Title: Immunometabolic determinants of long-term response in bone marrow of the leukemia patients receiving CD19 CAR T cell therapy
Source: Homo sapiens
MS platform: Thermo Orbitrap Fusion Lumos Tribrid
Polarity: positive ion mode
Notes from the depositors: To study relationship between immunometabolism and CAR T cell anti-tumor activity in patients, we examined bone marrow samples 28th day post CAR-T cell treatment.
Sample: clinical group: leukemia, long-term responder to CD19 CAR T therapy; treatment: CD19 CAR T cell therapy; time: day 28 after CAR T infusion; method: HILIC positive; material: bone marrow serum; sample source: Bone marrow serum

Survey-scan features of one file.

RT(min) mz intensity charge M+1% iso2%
4.25 114.0708 8.6e6 1 4 25
4.25 115.0629 8.4e6 - - -
4.25 114.0721 4.3e6 1 8 51
4.28 114.0736 2.6e6 1 12 -
4.29 227.1252 6.4e7 1 8 -
4.29 115.0629 9.2e6 1 5 -
4.31 114.0662 8.8e8 1 0 -
4.31 115.0691 4.0e7 1 2 -
4.35 111.0554 2.5e6 - - -
4.36 250.1048 2.1e7 1 11 -
4.39 114.0663 3.2e8 - - -
4.39 125.1073 2.6e6 - - -
4.42 138.0426 1.2e7 - - -
4.43 137.0484 1.0e7 1 10 8
4.43 202.1801 6.8e6 1 13 -
4.43 111.0553 4.6e6 - - -
4.43 122.0964 4.2e6 - - -
4.43 125.1073 2.5e6 - - -
4.43 83.0603 2.0e6 - - -
4.44 273.0844 3.5e7 1 10 -
4.44 137.0505 1.2e7 1 4 7
4.44 137.0569 2.5e6 - - -
4.46 306.0053 3.7e6 1 16 -
4.47 138.0426 1.3e7 1 6 -
4.47 111.0552 5.0e6 - - -
4.47 125.1073 2.5e6 - - -
4.48 137.0458 8.9e8 1 6 -
4.48 159.0277 9.0e6 1 6 -
4.48 295.0664 2.3e6 - - -
4.49 110.0349 2.7e6 - - -
4.52 111.0552 5.0e6 - - -
4.53 137.0402 4.6e6 - - -
4.53 125.1073 3.1e6 - - -
4.54 83.0603 2.1e6 - - -
4.57 114.0662 2.8e7 - - -
4.59 122.0964 4.0e6 - - -
4.63 83.0603 2.4e6 - - -
4.65 122.0964 4.1e6 - - -
4.66 252.0197 2.7e6 - - -
4.69 125.1073 3.2e6 - - -
